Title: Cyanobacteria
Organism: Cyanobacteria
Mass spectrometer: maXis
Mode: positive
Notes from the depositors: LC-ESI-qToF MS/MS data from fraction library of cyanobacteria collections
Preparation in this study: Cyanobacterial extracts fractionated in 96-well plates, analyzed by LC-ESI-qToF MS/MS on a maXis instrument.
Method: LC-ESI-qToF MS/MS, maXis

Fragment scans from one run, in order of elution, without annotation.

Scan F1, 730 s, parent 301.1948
103.8615 [39.4%]
165.0201 [53.2%]
221.1360 [48.9%]
232.9765 [38.3%]
241.2281 [47.9%]
243.0086 [38.3%]
244.2635 [44.7%]
252.8755 [44.7%]
258.2773 [81.9%]
278.3502 [41.5%]
299.1604 [42.6%]
299.1854 [100.0%]
299.2138 [34.0%]

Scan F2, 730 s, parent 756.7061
158.9627 [65.3%]
160.0753 [40.8%]
193.1414 [28.6%]
219.1518 [28.6%]
226.9512 [70.8%]
246.1456 [41.5%]
265.1113 [36.7%]
274.1431 [61.2%]
275.1489 [32.0%]
284.1202 [35.4%]
284.1504 [29.2%]
290.1460 [34.0%]
298.9160 [29.9%]
320.1517 [69.4%]
321.1596 [51.7%]
331.1825 [32.0%]
338.1503 [27.9%]
360.1457 [30.6%]
362.9357 [27.9%]
420.8889 [30.6%]
430.9086 [28.6%]
430.9314 [36.7%]
440.3626 [33.3%]
472.2681 [36.7%]
501.3013 [29.2%]
543.0794 [36.7%]
584.3911 [100.0%]
624.8579 [44.2%]
634.8657 [46.9%]
644.4149 [83.0%]
648.4565 [30.6%]
676.8677 [30.6%]
686.4406 [32.0%]
690.6130 [30.6%]
696.5175 [82.3%]
697.5217 [55.1%]

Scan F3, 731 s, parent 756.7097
94.0651 [23.5%]
122.0913 [24.5%]
135.0029 [29.1%]
226.9509 [100.0%]
230.1210 [23.0%]
246.1510 [30.6%]
256.1318 [34.2%]
265.9593 [50.5%]
274.1424 [36.7%]
284.1354 [31.1%]
284.8117 [36.2%]
302.1402 [37.8%]
303.1460 [43.4%]
320.1483 [94.9%]
321.1570 [29.1%]
321.2163 [23.5%]
333.9588 [22.4%]
343.7613 [28.0%]
352.7967 [21.9%]
472.2720 [39.8%]
473.2715 [32.7%]
532.3141 [23.0%]
584.3946 [49.5%]
585.3994 [22.4%]
586.4077 [25.5%]
590.3770 [25.0%]
644.4048 [43.4%]
645.4426 [25.5%]
685.4236 [31.1%]
689.4996 [23.0%]
695.9366 [26.5%]
696.5150 [84.7%]
697.5204 [61.2%]
719.3820 [22.4%]
752.4725 [34.2%]
754.7233 [27.5%]

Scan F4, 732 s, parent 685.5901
156.9883 [5.4%]
158.9668 [5.3%]
198.9618 [4.5%]
217.0914 [4.2%]
218.9161 [4.9%]
225.0844 [4.3%]
226.9509 [25.6%]
233.1525 [4.3%]
239.9593 [4.2%]
265.9678 [7.4%]
266.0941 [3.9%]
271.0774 [5.5%]
310.8404 [4.7%]
311.2912 [4.5%]
319.2254 [4.9%]
332.1717 [4.7%]
355.2302 [4.6%]
362.9226 [4.7%]
413.0420 [4.5%]
430.9180 [3.9%]
435.0706 [4.7%]
446.3163 [3.9%]
446.8925 [4.7%]
454.2551 [5.9%]
498.9124 [5.5%]
504.1476 [4.0%]
542.9307 [4.1%]
548.9847 [4.0%]
549.8569 [3.9%]
566.8997 [4.3%]
582.7039 [4.6%]
616.3456 [4.2%]
622.8991 [4.6%]
660.3989 [4.7%]
683.4328 [100.0%]
683.9296 [4.3%]

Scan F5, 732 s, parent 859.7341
90.9757 [28.4%]
157.1205 [31.9%]
158.9648 [92.9%]
201.0820 [29.8%]
217.1029 [28.4%]
226.9512 [100.0%]
227.9644 [38.3%]
258.1013 [37.6%]
265.9661 [74.5%]
312.9913 [29.8%]
328.2301 [28.4%]
339.1938 [28.4%]
347.3455 [34.7%]
352.8824 [30.5%]
356.1497 [32.6%]
362.9242 [78.0%]
363.9357 [36.2%]
368.9526 [29.8%]
388.8438 [31.2%]
401.9321 [46.8%]
431.9258 [29.1%]
466.5376 [31.9%]
467.5313 [36.9%]
494.5856 [29.8%]
498.8934 [31.2%]
546.8373 [36.2%]
566.8789 [39.0%]
618.5955 [30.5%]
651.8760 [34.7%]
706.2900 [32.6%]
805.8342 [32.6%]
825.5843 [32.6%]
856.3425 [32.6%]
856.4991 [35.5%]
856.5665 [31.9%]
857.2421 [31.2%]

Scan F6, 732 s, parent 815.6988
122.0988 [28.7%]
150.1254 [57.5%]
151.1281 [46.1%]
202.9790 [28.1%]
226.9529 [100.0%]
266.7340 [23.9%]
349.1913 [23.3%]
377.9358 [24.5%]
404.9208 [31.7%]
423.9233 [24.5%]
435.1868 [23.3%]
446.9472 [26.9%]
448.2655 [23.3%]
476.9340 [25.1%]
478.9396 [28.7%]
487.7816 [23.9%]
494.3345 [24.5%]
495.9331 [23.9%]
515.4207 [24.5%]
544.7034 [36.5%]
566.8931 [23.3%]
569.3311 [23.9%]
634.8861 [25.7%]
664.9992 [26.3%]
667.5367 [25.7%]
678.8804 [25.7%]
686.4821 [24.5%]
704.4559 [55.1%]
746.8979 [27.5%]
747.4745 [26.9%]
750.0992 [30.5%]
751.6970 [23.3%]
782.5444 [25.1%]
811.7880 [24.5%]
812.5026 [25.7%]
813.6885 [34.1%]

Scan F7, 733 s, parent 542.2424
122.0944 [27.0%]
125.1054 [34.9%]
132.9849 [32.2%]
134.0104 [26.3%]
135.0051 [29.6%]
155.0669 [29.6%]
165.0123 [24.3%]
200.9710 [45.4%]
205.0482 [24.3%]
226.9410 [30.3%]
266.9713 [30.9%]
270.9701 [29.6%]
271.9759 [24.3%]
272.2647 [32.9%]
289.2144 [24.3%]
353.1591 [28.3%]
366.8838 [25.7%]
377.1455 [29.0%]
413.1714 [26.3%]
458.9491 [55.3%]
471.2665 [29.0%]
472.9658 [38.2%]
473.1259 [34.9%]
475.3014 [28.3%]
493.5511 [24.3%]
494.5291 [100.0%]
495.5290 [48.0%]
496.5271 [47.4%]
503.5133 [25.7%]
527.7825 [27.0%]
538.5807 [31.6%]
539.2625 [77.0%]
539.3200 [30.9%]
539.5809 [52.6%]
540.2828 [24.3%]
540.3557 [33.6%]

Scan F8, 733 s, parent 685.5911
116.1202 [5.2%]
139.1523 [4.5%]
156.1393 [3.9%]
158.9656 [5.7%]
209.1435 [4.1%]
216.9186 [4.2%]
226.9510 [9.7%]
265.9610 [4.4%]
271.0808 [4.0%]
272.0744 [4.1%]
283.2554 [4.4%]
294.9451 [6.3%]
338.2051 [5.5%]
362.9212 [5.4%]
392.2831 [4.3%]
402.9971 [5.1%]
412.3549 [4.5%]
430.9071 [6.0%]
447.8987 [5.1%]
449.2727 [6.3%]
467.3509 [3.9%]
479.1053 [3.6%]
498.9084 [4.8%]
509.3802 [4.3%]
519.3726 [3.6%]
601.2672 [3.7%]
603.2792 [4.6%]
611.4645 [3.8%]
617.4135 [5.5%]
619.4920 [3.7%]
620.4037 [4.3%]
621.3557 [4.6%]
627.5568 [3.9%]
637.8633 [3.7%]
644.9089 [4.2%]
683.4326 [100.0%]

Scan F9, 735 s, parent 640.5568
108.0803 [30.6%]
109.0808 [31.4%]
156.0742 [42.2%]
158.9695 [36.4%]
189.0864 [35.5%]
199.0968 [65.3%]
214.9886 [32.2%]
226.9487 [100.0%]
232.0875 [37.2%]
236.9849 [36.4%]
237.9632 [33.9%]
245.1134 [30.6%]
270.9728 [36.4%]
317.1527 [33.1%]
331.1718 [40.5%]
368.9798 [31.4%]
401.1698 [34.7%]
412.2986 [33.9%]
440.9496 [34.7%]
463.2617 [34.7%]
467.5462 [33.9%]
488.2437 [33.1%]
504.9142 [38.9%]
507.1329 [32.2%]
511.5837 [37.2%]
513.2684 [33.1%]
520.5759 [32.2%]
529.3707 [37.2%]
569.3100 [46.3%]
570.3127 [50.4%]
573.0176 [35.5%]
637.3009 [33.9%]
637.4717 [32.2%]
638.0848 [46.3%]
638.6113 [46.3%]
638.6814 [47.1%]

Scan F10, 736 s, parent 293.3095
80.0343 [7.1%]
140.1106 [7.0%]
142.1236 [8.2%]
149.0211 [4.9%]
157.9948 [4.9%]
158.1199 [5.9%]
158.8740 [8.4%]
158.9640 [100.0%]
160.1331 [38.8%]
160.1659 [6.1%]
183.1221 [7.4%]
205.0796 [5.4%]
217.1003 [5.0%]
226.9504 [61.0%]
227.2290 [5.6%]
227.9535 [10.1%]
233.1009 [6.0%]
235.1319 [8.1%]
247.9973 [5.6%]
250.1203 [5.9%]
264.1597 [6.1%]
273.2179 [29.5%]
274.2219 [6.6%]
291.0358 [4.5%]
291.1438 [4.9%]
291.1834 [5.6%]
291.2256 [11.0%]

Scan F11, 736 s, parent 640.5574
108.0821 [66.0%]
129.9866 [45.6%]
177.0814 [41.7%]
226.9518 [100.0%]
227.0550 [38.8%]
229.1227 [48.6%]
243.9431 [55.4%]
252.8785 [53.4%]
256.9648 [38.8%]
265.9588 [37.9%]
282.9506 [37.9%]
283.2625 [45.6%]
284.2811 [44.6%]
299.0157 [53.4%]
301.1806 [37.9%]
310.3039 [38.8%]
311.2932 [45.6%]
336.9253 [41.7%]
371.1500 [36.9%]
393.9164 [46.6%]
413.2484 [46.6%]
421.2072 [45.6%]
446.8968 [36.9%]
498.9045 [40.8%]
524.8972 [44.6%]
555.8696 [43.7%]
567.3102 [44.6%]
567.8412 [56.3%]
569.3110 [62.1%]
570.3204 [37.9%]
575.3107 [40.8%]
603.3182 [44.6%]
637.3004 [41.7%]
637.4705 [40.8%]
638.5986 [84.5%]
638.6777 [69.9%]

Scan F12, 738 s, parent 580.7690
90.9757 [12.8%]
153.1253 [7.8%]
158.9618 [11.4%]
170.0520 [9.7%]
176.0317 [11.2%]
216.9256 [9.3%]
226.9505 [7.8%]
228.0907 [7.8%]
238.9617 [7.6%]
245.1070 [9.9%]
254.2887 [12.0%]
256.2600 [9.5%]
256.2918 [9.5%]
283.3185 [8.9%]
284.2951 [10.5%]
293.8729 [7.9%]
362.9322 [18.2%]
373.9155 [9.5%]
379.9152 [12.0%]
380.4159 [7.4%]
450.5305 [8.3%]
454.2382 [8.1%]
461.3616 [7.6%]
473.0828 [9.9%]
482.5278 [8.1%]
492.5538 [13.8%]
494.5648 [9.7%]
497.2458 [8.1%]
498.8979 [8.9%]
505.4238 [8.3%]
536.5728 [100.0%]
536.9242 [7.6%]
537.5796 [32.0%]
577.3910 [8.3%]
577.4376 [8.7%]
578.6166 [13.8%]

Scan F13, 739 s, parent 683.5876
103.0358 [44.6%]
122.0924 [41.3%]
149.0626 [47.8%]
158.9641 [100.0%]
208.0373 [41.3%]
215.1201 [47.8%]
226.9538 [73.9%]
226.9924 [47.8%]
243.9529 [53.3%]
255.9388 [58.7%]
285.0236 [50.0%]
313.2979 [43.5%]
315.1397 [42.4%]
319.2331 [44.6%]
355.0696 [47.8%]
362.9264 [43.5%]
390.8504 [44.6%]
393.3052 [46.7%]
416.9955 [43.5%]
463.3050 [50.0%]
466.5188 [53.3%]
481.2865 [46.7%]
486.4474 [57.6%]
494.5922 [47.8%]
496.2719 [45.7%]
545.3503 [58.7%]
556.3916 [42.4%]
583.8922 [45.7%]
597.3383 [50.0%]
600.8339 [55.4%]
605.8995 [46.7%]
614.3488 [48.9%]
665.4573 [79.3%]
679.7324 [43.5%]
680.9055 [44.6%]
681.4050 [50.0%]

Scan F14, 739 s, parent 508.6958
155.0697 [59.1%]
177.1135 [45.2%]
203.1325 [49.5%]
210.1177 [57.0%]
219.2081 [46.2%]
237.0954 [54.8%]
237.9879 [43.0%]
244.1270 [48.4%]
246.0991 [41.9%]
254.2853 [53.8%]
256.2604 [44.1%]
256.2987 [79.6%]
259.1099 [45.2%]
265.9688 [43.0%]
271.3135 [43.0%]
294.3273 [88.2%]
295.0173 [52.7%]
304.9761 [55.9%]
346.7864 [55.9%]
365.0534 [43.0%]
371.3999 [44.1%]
372.9586 [49.5%]
376.2749 [64.5%]
411.1643 [48.4%]
436.2303 [46.2%]
437.2378 [67.7%]
441.2896 [70.9%]
442.0184 [54.8%]
442.2966 [83.9%]
451.7866 [100.0%]
471.8335 [50.5%]
505.4318 [51.6%]
506.2768 [53.8%]
506.6136 [50.5%]

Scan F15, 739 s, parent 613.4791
122.0992 [48.9%]
129.9869 [44.4%]
149.0408 [47.8%]
209.0402 [47.8%]
226.9498 [100.0%]
230.9220 [46.7%]
238.0033 [52.2%]
252.2090 [43.3%]
271.9862 [65.5%]
275.1493 [47.8%]
283.1587 [57.8%]
285.0035 [42.2%]
295.1121 [35.5%]
301.1466 [41.1%]
338.1214 [43.3%]
343.0389 [40.0%]
411.1240 [64.4%]
421.2365 [40.0%]
430.9051 [33.3%]
449.1933 [45.5%]
475.1808 [46.7%]
481.2574 [55.6%]
511.2511 [42.2%]
515.9052 [38.9%]
545.2527 [38.9%]
565.5684 [38.9%]
566.8895 [42.2%]
577.3947 [43.3%]
610.3954 [40.0%]
610.5204 [40.0%]
611.3484 [43.3%]
611.4416 [61.1%]
611.9205 [38.9%]

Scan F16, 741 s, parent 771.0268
109.0726 [5.6%]
158.9643 [29.1%]
197.9753 [6.2%]
226.9498 [100.0%]
227.1454 [10.0%]
227.9533 [15.3%]
235.0102 [6.2%]
243.1765 [5.8%]
265.9606 [11.9%]
294.9433 [5.8%]
298.0397 [7.2%]
298.9749 [5.9%]
300.9705 [5.6%]
362.9287 [19.4%]
363.9515 [7.1%]
373.9123 [6.3%]
401.9358 [8.8%]
402.2470 [8.3%]
428.2619 [6.2%]
428.9540 [5.8%]
430.9117 [27.6%]
456.8426 [6.3%]
469.9279 [6.6%]
479.2236 [7.5%]
498.7032 [5.6%]
498.9013 [44.6%]
499.9071 [5.6%]
500.9012 [5.6%]
534.9810 [6.7%]
566.8896 [18.8%]
567.8934 [12.5%]
568.8764 [5.6%]
588.8845 [6.2%]
634.8763 [15.8%]
635.3587 [5.9%]
760.8540 [5.8%]

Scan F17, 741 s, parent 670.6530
111.1126 [15.3%]
123.0883 [14.7%]
129.9879 [14.4%]
158.9632 [33.3%]
162.9993 [13.5%]
197.9781 [24.8%]
226.9493 [100.0%]
265.1735 [16.2%]
265.9694 [25.7%]
311.2858 [20.8%]
334.1282 [19.0%]
362.9302 [44.3%]
363.9337 [20.8%]
397.2379 [13.8%]
401.9325 [15.3%]
404.9255 [14.1%]
406.9008 [14.1%]
430.9152 [20.5%]
438.1485 [13.2%]
446.2516 [20.8%]
447.2578 [18.7%]
469.9243 [20.2%]
470.3779 [13.8%]
537.9031 [19.0%]
558.3778 [77.4%]
559.3745 [40.1%]
560.3885 [20.5%]
568.8834 [14.1%]
570.4819 [14.1%]
595.8152 [13.8%]
629.3637 [14.7%]
632.4377 [15.9%]
634.8641 [14.7%]
667.3934 [37.0%]
668.4008 [44.0%]
668.4647 [22.6%]

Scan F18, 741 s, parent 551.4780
95.0871 [24.2%]
142.9362 [21.3%]
155.0746 [24.7%]
175.0380 [26.4%]
226.2495 [28.1%]
226.9515 [50.0%]
228.2354 [23.6%]
254.2796 [24.2%]
256.2668 [20.8%]
257.2617 [22.5%]
259.1259 [28.1%]
261.0708 [21.3%]
272.0945 [25.3%]
282.3188 [19.7%]
391.1966 [19.7%]
395.4273 [26.4%]
401.9358 [24.7%]
425.2157 [20.2%]
443.2074 [19.7%]
464.5125 [32.0%]
464.5565 [20.2%]
481.2646 [100.0%]
482.2616 [47.2%]
484.2246 [20.8%]
485.2586 [20.8%]
492.5526 [27.0%]
503.2383 [25.3%]
506.4031 [20.8%]
508.3485 [24.2%]
533.3298 [23.0%]
533.5826 [23.6%]
547.6017 [22.5%]
548.9204 [27.5%]
549.3326 [33.7%]
549.3728 [23.6%]
549.5762 [20.8%]

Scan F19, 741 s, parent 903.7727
139.0305 [5.9%]
158.9640 [17.3%]
226.9515 [100.0%]
227.9546 [6.0%]
239.0944 [5.9%]
265.9585 [5.9%]
272.1897 [7.0%]
318.1318 [8.8%]
359.8705 [5.9%]
362.9223 [19.5%]
382.2974 [5.6%]
399.1320 [7.0%]
406.9503 [6.8%]
418.9850 [6.2%]
420.8880 [6.8%]
430.9150 [15.3%]
437.2034 [5.7%]
466.5352 [9.7%]
467.5339 [7.3%]
494.5704 [6.5%]
498.8956 [13.1%]
499.9022 [6.2%]
504.2469 [13.8%]
527.2853 [5.9%]
538.2955 [7.0%]
566.8901 [14.0%]
629.9479 [6.8%]
634.8749 [27.6%]
702.8621 [19.8%]
703.8765 [12.2%]
709.2084 [5.6%]
732.9391 [6.5%]
770.8474 [9.3%]
792.4919 [7.8%]
825.5344 [8.5%]
900.6537 [7.9%]

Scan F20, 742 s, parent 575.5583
158.9621 [19.4%]
201.9261 [19.8%]
246.2521 [18.9%]
268.2935 [23.4%]
301.1811 [22.5%]
304.9816 [17.1%]
320.8636 [17.6%]
341.9856 [18.9%]
351.1803 [55.4%]
351.9977 [21.6%]
362.9272 [22.1%]
371.1621 [18.0%]
373.2276 [17.1%]
375.1986 [19.8%]
377.1748 [18.0%]
430.9140 [29.3%]
441.2932 [17.6%]
443.0069 [23.9%]
463.3033 [100.0%]
464.3047 [35.1%]
494.5213 [17.6%]
498.9032 [20.7%]
507.5636 [17.6%]
510.2526 [17.1%]
513.9995 [20.3%]
516.5427 [17.6%]
532.2733 [17.1%]
534.5851 [18.9%]
544.3004 [18.0%]
548.5754 [23.9%]
556.7108 [18.0%]
572.5363 [27.0%]
573.8451 [36.9%]
575.5601 [28.8%]

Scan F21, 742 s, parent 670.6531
129.9914 [15.8%]
138.1005 [18.2%]
158.9629 [83.2%]
197.9809 [15.8%]
221.9775 [15.2%]
226.9496 [100.0%]
233.1135 [16.5%]
250.1868 [14.2%]
257.9420 [14.9%]
265.9620 [34.7%]
283.2628 [37.3%]
285.1983 [14.5%]
294.9387 [29.7%]
334.1377 [14.5%]
337.2474 [16.2%]
362.9209 [45.9%]
364.0806 [14.5%]
371.2082 [17.8%]
373.1892 [17.5%]
384.3819 [17.5%]
401.9382 [19.8%]
430.9045 [16.8%]
432.9944 [14.2%]
439.9247 [14.5%]
446.2498 [72.9%]
469.9515 [19.2%]
475.3066 [15.5%]
498.8927 [22.1%]
533.1276 [14.9%]
539.6051 [17.5%]
558.3721 [79.5%]
559.3810 [39.3%]
560.3851 [20.5%]
667.3375 [14.5%]
667.3989 [44.2%]
668.4091 [30.4%]

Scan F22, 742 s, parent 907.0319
135.0031 [7.2%]
153.0886 [6.3%]
158.9644 [18.4%]
161.0135 [6.6%]
226.9501 [100.0%]
226.9894 [6.9%]
239.0944 [8.9%]
252.0442 [7.2%]
261.1286 [9.5%]
265.9570 [18.7%]
270.9731 [7.1%]
294.9401 [22.5%]
294.9934 [7.2%]
311.2951 [14.3%]
359.0329 [7.5%]
362.9255 [43.3%]
420.8934 [6.3%]
430.9172 [9.1%]
455.3381 [6.3%]
466.5488 [7.4%]
498.8940 [12.4%]
499.9172 [9.2%]
523.7498 [7.5%]
537.8893 [6.3%]
566.8955 [14.6%]
575.4644 [7.2%]
584.3442 [6.5%]
605.8979 [8.7%]
634.8778 [16.9%]
702.8668 [25.3%]
770.8600 [20.8%]
771.8568 [7.1%]
772.5521 [9.7%]
840.8597 [6.9%]
903.5612 [18.1%]
904.5673 [9.1%]

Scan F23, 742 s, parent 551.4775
109.0622 [34.4%]
111.0392 [36.1%]
171.0642 [33.6%]
181.0492 [63.0%]
197.9725 [33.6%]
199.0537 [68.9%]
201.0758 [34.4%]
226.9516 [32.8%]
240.2682 [40.3%]
250.2529 [37.8%]
255.2897 [39.5%]
265.9648 [36.1%]
271.2385 [33.6%]
283.0515 [31.9%]
287.1454 [43.7%]
296.2970 [31.9%]
311.1744 [33.6%]
333.9482 [43.7%]
350.9381 [36.1%]
354.1889 [31.9%]
379.3000 [31.1%]
413.1156 [39.5%]
426.2099 [31.1%]
452.7981 [40.3%]
464.5050 [34.4%]
465.2478 [40.3%]
481.2602 [100.0%]
482.2669 [45.4%]
483.2574 [37.0%]
492.5630 [42.0%]
503.2433 [40.3%]
506.5643 [34.4%]
511.3185 [49.6%]
520.5894 [32.8%]
548.8412 [43.7%]
549.2914 [43.7%]

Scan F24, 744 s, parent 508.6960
109.1018 [43.9%]
111.0392 [49.0%]
125.1324 [41.8%]
156.0799 [40.8%]
158.9672 [48.0%]
195.0908 [48.0%]
251.0123 [37.7%]
256.2987 [39.8%]
264.9241 [43.9%]
265.9584 [46.9%]
303.9227 [43.9%]
315.1504 [39.8%]
324.3773 [43.9%]
327.1998 [41.8%]
358.9614 [41.8%]
421.2285 [53.1%]
423.7850 [41.8%]
427.2537 [41.8%]
437.2318 [48.0%]
438.2428 [65.3%]
439.1542 [44.9%]
439.2424 [65.3%]
441.2072 [44.9%]
441.3021 [52.0%]
441.7717 [43.9%]
442.2989 [100.0%]
443.3165 [37.7%]
461.2343 [48.0%]
465.2003 [40.8%]
466.5275 [51.0%]
476.9264 [46.9%]
479.2282 [37.7%]
505.5170 [81.6%]
506.5671 [76.6%]
507.0259 [40.8%]

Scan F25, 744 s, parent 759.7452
131.9637 [22.9%]
156.9837 [16.9%]
226.9493 [58.9%]
249.9068 [19.0%]
257.0831 [26.8%]
265.9661 [19.9%]
270.9863 [18.6%]
320.2402 [20.3%]
320.8958 [19.9%]
336.9260 [19.9%]
341.0222 [29.0%]
351.8783 [19.0%]
378.2694 [24.7%]
378.9587 [25.1%]
420.8732 [18.2%]
421.3510 [18.2%]
423.1914 [19.9%]
441.2825 [17.8%]
489.8065 [26.4%]
491.9228 [23.4%]
504.1060 [17.8%]
536.3168 [19.5%]
556.8739 [19.5%]
566.8896 [17.8%]
583.8766 [17.3%]
647.4467 [100.0%]
648.4459 [31.2%]
649.4621 [19.0%]
693.3938 [17.8%]
733.9364 [25.1%]
755.7010 [18.6%]
756.5270 [59.3%]
757.0284 [18.6%]
757.4512 [17.8%]
757.5287 [33.8%]
757.8225 [17.8%]

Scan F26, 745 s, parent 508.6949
142.0594 [39.3%]
155.0644 [36.7%]
158.9730 [35.1%]
203.0669 [35.9%]
215.0934 [55.5%]
231.8629 [41.9%]
236.0603 [37.6%]
243.1232 [30.8%]
254.2950 [50.4%]
265.9675 [47.0%]
266.9680 [37.6%]
270.3112 [37.6%]
271.3067 [31.6%]
284.3314 [64.9%]
285.0902 [38.5%]
294.3198 [34.2%]
306.9058 [35.9%]
315.2097 [29.9%]
318.9943 [34.2%]
401.9469 [35.9%]
419.2291 [41.0%]
421.2171 [44.5%]
437.2483 [35.1%]
438.2451 [69.2%]
441.2875 [55.5%]
445.1063 [36.7%]
447.9110 [32.5%]
471.1038 [29.1%]
472.0919 [35.1%]
477.4469 [32.5%]
491.3172 [39.3%]
506.3117 [30.8%]
506.4737 [31.6%]
506.5614 [100.0%]

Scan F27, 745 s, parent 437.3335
132.9918 [84.5%]
184.8908 [100.0%]
185.8832 [60.3%]
232.9763 [63.8%]
252.8731 [63.8%]
270.3210 [74.1%]
298.1216 [67.2%]
299.0397 [63.8%]
301.1356 [81.0%]
301.1704 [44.8%]
320.8523 [69.0%]
351.1686 [60.3%]
434.2923 [48.3%]
435.1697 [63.8%]
435.2098 [94.8%]
435.2828 [98.3%]
435.3653 [62.1%]
435.4317 [70.7%]

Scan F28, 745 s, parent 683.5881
150.1276 [87.6%]
151.1273 [41.6%]
158.9643 [44.3%]
159.9594 [39.8%]
165.0225 [47.8%]
174.9376 [34.5%]
184.8875 [35.4%]
197.9749 [37.2%]
205.0596 [35.4%]
226.9486 [100.0%]
252.8784 [33.6%]
253.8731 [40.7%]
257.1335 [38.1%]
303.1557 [39.8%]
305.1652 [48.7%]
306.1637 [39.0%]
362.9268 [35.4%]
391.2785 [40.7%]
407.2024 [35.4%]
448.9435 [36.3%]
466.5494 [47.8%]
476.1954 [36.3%]
494.0646 [38.1%]
544.3969 [51.3%]
546.0417 [34.5%]
556.3575 [36.3%]
575.4365 [36.3%]
613.3365 [64.6%]
647.1998 [35.4%]
649.0389 [53.1%]
653.5181 [44.3%]
655.9623 [34.5%]
678.0820 [34.5%]
680.4272 [59.3%]
681.4207 [70.8%]
682.0001 [53.1%]

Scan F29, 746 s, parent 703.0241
129.0354 [8.2%]
129.9889 [19.1%]
158.9637 [31.7%]
226.9508 [100.0%]
227.9525 [12.0%]
228.9609 [7.6%]
230.1541 [7.8%]
234.9335 [10.1%]
264.1630 [8.0%]
272.8989 [9.5%]
289.8984 [9.7%]
294.9369 [12.6%]
362.9261 [75.4%]
363.9417 [8.8%]
365.1097 [7.6%]
401.9422 [8.2%]
413.3535 [8.4%]
415.2046 [7.6%]
430.9141 [96.4%]
431.9122 [18.5%]
432.3851 [8.4%]
432.9066 [15.3%]
432.9356 [7.6%]
495.2661 [13.5%]
498.8942 [33.8%]
499.8985 [9.9%]
523.2253 [9.2%]
566.8864 [27.5%]
569.3019 [7.6%]
569.3502 [7.6%]
634.8842 [8.2%]
665.4099 [10.1%]
669.4508 [7.8%]
699.6842 [10.1%]
701.3928 [17.6%]
701.4824 [11.6%]

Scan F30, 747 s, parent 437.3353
184.8844 [55.7%]
232.9035 [62.1%]
252.8785 [53.2%]
321.8655 [55.7%]
374.2773 [46.8%]
380.1791 [54.4%]
406.2393 [100.0%]
434.2746 [39.2%]
435.2802 [48.1%]

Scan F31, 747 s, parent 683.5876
130.1568 [54.6%]
135.0005 [55.9%]
141.0508 [52.0%]
165.0583 [70.2%]
186.0773 [59.8%]
226.9513 [88.4%]
227.9525 [58.5%]
265.9514 [58.5%]
270.2131 [59.8%]
303.1419 [48.1%]
315.1638 [53.3%]
325.0580 [59.8%]
342.9609 [50.7%]
343.0751 [57.2%]
347.0823 [53.3%]
351.1724 [49.4%]
389.3443 [52.0%]
430.9174 [50.7%]
456.8333 [63.7%]
466.5222 [76.6%]
478.0429 [55.9%]
495.2638 [71.4%]
515.7623 [52.0%]
522.5902 [53.3%]
523.6168 [48.1%]
553.3389 [55.9%]
557.2640 [53.3%]
576.4329 [55.9%]
597.3112 [50.7%]
597.3793 [49.4%]
613.3364 [100.0%]
614.3513 [63.7%]
615.3530 [55.9%]
663.4658 [72.8%]
664.4520 [57.2%]
681.5397 [61.1%]

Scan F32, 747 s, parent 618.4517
97.1000 [5.0%]
129.9843 [4.8%]
158.9655 [5.7%]
192.1497 [5.6%]
220.1043 [5.4%]
226.9477 [5.6%]
266.9681 [5.1%]
299.0237 [11.3%]
301.0274 [6.4%]
315.0554 [100.0%]
316.0580 [27.8%]
317.0561 [12.6%]
317.1028 [5.3%]
318.0604 [6.6%]
333.0667 [59.7%]
334.0706 [15.5%]
335.0620 [39.3%]
336.0698 [6.8%]
421.1704 [6.3%]
481.2600 [6.1%]
503.2321 [5.3%]
505.1938 [8.1%]
521.2245 [85.6%]
522.2265 [16.9%]
523.2251 [30.8%]
524.2250 [17.2%]
562.2424 [7.3%]
563.2499 [6.4%]
563.8932 [4.9%]
577.2856 [73.0%]
578.2935 [30.2%]
579.2856 [46.0%]
580.2893 [18.9%]
581.4746 [4.9%]
615.3431 [6.1%]
618.4605 [5.3%]

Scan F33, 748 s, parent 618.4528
161.9695 [7.8%]
163.1109 [8.4%]
173.0792 [7.8%]
213.9511 [10.3%]
219.1843 [9.3%]
256.1327 [8.1%]
277.0006 [8.1%]
282.0778 [7.6%]
283.3325 [8.1%]
287.1101 [8.3%]
299.0224 [9.0%]
303.9916 [7.6%]
315.0086 [8.8%]
315.0567 [56.9%]
316.0579 [9.0%]
317.0656 [22.5%]
321.2412 [8.1%]
333.0670 [100.0%]
334.0699 [8.6%]
335.0637 [14.0%]
336.0677 [10.8%]
433.8680 [11.2%]
449.1210 [7.9%]
481.2535 [8.4%]
521.2236 [51.5%]
522.2269 [25.2%]
523.2219 [23.6%]
524.2283 [11.2%]
525.2358 [8.3%]
559.5732 [8.1%]
577.2863 [64.6%]
578.2890 [43.8%]
579.2866 [24.0%]
580.2816 [29.4%]
581.4873 [11.5%]
615.3402 [13.9%]

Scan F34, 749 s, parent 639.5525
108.0813 [62.1%]
123.1014 [66.7%]
135.0006 [65.2%]
158.9644 [54.5%]
171.0692 [62.1%]
282.3267 [65.2%]
283.2655 [65.2%]
297.0851 [62.1%]
321.2234 [71.2%]
440.9642 [62.1%]
503.2414 [59.1%]
507.1237 [66.7%]
511.3225 [63.6%]
569.3052 [100.0%]
570.3132 [39.4%]
571.3080 [43.9%]
575.4260 [51.5%]
576.4428 [59.1%]
602.4774 [45.5%]
637.2605 [75.7%]
637.3991 [42.4%]
637.4916 [54.5%]
637.6675 [53.0%]

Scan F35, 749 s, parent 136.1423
47.0534 [16.9%]
49.9229 [17.3%]
91.0555 [18.0%]
104.9656 [12.5%]
105.0961 [18.6%]
106.0642 [27.8%]
107.0722 [19.0%]
109.0538 [14.2%]
120.0602 [15.3%]
120.0800 [29.2%]
121.0877 [100.0%]
122.0822 [15.6%]
122.1076 [13.2%]
132.0938 [14.9%]
133.8792 [19.3%]
134.0732 [12.9%]
134.0988 [21.3%]

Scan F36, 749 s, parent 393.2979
146.9803 [51.4%]
158.9651 [100.0%]
226.9471 [82.6%]
281.9006 [49.6%]
307.0699 [39.4%]
310.1252 [44.1%]
314.9661 [33.9%]
325.0581 [40.4%]
362.1916 [43.1%]
390.2088 [39.4%]
391.0973 [31.2%]
391.1986 [67.0%]
393.2967 [67.9%]

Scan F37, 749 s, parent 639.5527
108.0875 [69.3%]
179.1370 [48.0%]
199.0910 [52.0%]
226.9474 [50.7%]
232.0994 [56.0%]
245.1320 [58.7%]
256.2664 [66.6%]
312.3053 [66.6%]
363.9452 [56.0%]
403.2409 [52.0%]
446.9138 [49.3%]
469.9155 [54.7%]
473.1262 [61.3%]
473.2647 [46.7%]
499.9432 [78.7%]
520.5739 [36.0%]
522.6475 [61.3%]
539.3110 [50.7%]
553.3073 [45.3%]
569.3078 [65.3%]
570.3200 [46.7%]
575.5829 [69.3%]
617.3640 [70.7%]
617.8635 [48.0%]
634.5806 [68.0%]
635.7191 [56.0%]
636.7280 [81.3%]
637.3005 [54.7%]
637.3879 [44.0%]
637.4437 [100.0%]
637.5192 [37.3%]
637.5644 [44.0%]

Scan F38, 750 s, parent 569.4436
137.1134 [19.6%]
156.0846 [31.2%]
158.9653 [100.0%]
226.9496 [99.4%]
251.0528 [19.1%]
265.9547 [26.6%]
282.3284 [20.1%]
294.9370 [33.1%]
296.9375 [22.1%]
352.3930 [21.6%]
362.9268 [46.2%]
417.1777 [18.6%]
430.9136 [34.2%]
432.9300 [24.1%]
437.2319 [13.1%]
438.2353 [19.1%]
441.3318 [19.6%]
447.1788 [23.1%]
485.1922 [18.1%]
485.2842 [19.1%]
494.5472 [21.1%]
498.9648 [20.6%]
504.1166 [21.1%]
510.5631 [18.6%]
530.7953 [22.1%]
565.6053 [21.1%]
566.3401 [21.1%]
566.4907 [23.1%]
566.5854 [19.1%]
566.6386 [18.6%]
567.2852 [23.6%]
567.3978 [19.6%]
567.4776 [30.1%]
567.5500 [24.1%]
567.6163 [19.1%]

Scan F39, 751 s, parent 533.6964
159.0012 [27.1%]
165.0934 [20.9%]
196.1091 [16.4%]
227.0014 [100.0%]
228.0495 [14.8%]
233.0294 [16.4%]
252.9298 [18.0%]
266.0202 [16.8%]
284.2687 [16.8%]
284.3570 [27.9%]
329.3299 [16.0%]
331.2215 [16.8%]
350.2572 [19.7%]
363.0017 [21.3%]
363.2485 [21.7%]
405.2214 [19.3%]
416.1188 [15.2%]
464.3141 [18.8%]
465.1078 [16.0%]
469.4056 [14.3%]
469.9016 [19.3%]
472.9091 [26.2%]
473.3377 [15.6%]
478.2433 [27.9%]
490.4415 [19.3%]
497.5588 [14.8%]
499.0188 [19.3%]
501.6114 [19.7%]
531.3976 [16.0%]
531.4657 [18.4%]
531.5331 [13.1%]
531.6748 [16.0%]
531.8932 [20.1%]
533.6956 [50.0%]
